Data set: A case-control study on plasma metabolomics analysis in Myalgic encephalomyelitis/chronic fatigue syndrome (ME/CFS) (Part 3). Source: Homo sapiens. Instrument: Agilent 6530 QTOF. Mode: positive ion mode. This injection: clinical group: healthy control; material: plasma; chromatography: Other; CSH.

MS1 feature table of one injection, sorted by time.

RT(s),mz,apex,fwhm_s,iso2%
537,200.074,3.1e3,3,-
537,782.720,2.6e3,6,-
538,738.651,7.9e3,5,24
538,890.736,3.9e3,9,-
538,254.244,3.3e3,6,-
538,917.754,3.8e3,2,-
539,269.251,3.8e3,12,-
539,230.139,4.4e3,12,-
539,250.988,3.9e3,23,-
539,822.741,3.4e3,6,-
539,252.226,3.2e3,8,-
539,566.943,3.1e3,18,-
539,910.751,2.6e3,6,-
539,150.027,2.4e3,13,-
540,840.706,4.4e3,13,-
540,205.188,3.3e3,21,-
540,390.284,2.7e3,14,-
541,272.260,2.4e3,3,-
541,214.090,2.4e3,9,-
542,136.066,2.5e3,4,-
542,238.212,3.8e3,13,-
542,849.771,3.3e3,8,-
542,808.707,2.6e3,4,-
542,151.095,2.6e3,14,-
542,450.361,2.5e3,7,-
543,834.752,6.0e3,6,-
543,464.380,4.1e3,9,-
543,738.614,4.4e3,5,-
543,841.707,3.8e3,12,-
543,870.753,2.7e3,6,-
544,943.758,8.3e3,7,-
544,800.684,4.8e3,5,33
544,848.764,4.7e3,7,-
544,230.138,3.5e3,9,-
544,283.262,2.8e3,20,-
544,254.240,2.7e3,10,-
545,242.122,3.6e3,42,-
545,792.684,3.0e3,6,-
545,1591.430,2.7e3,5,77
545,924.009,2.5e3,7,-
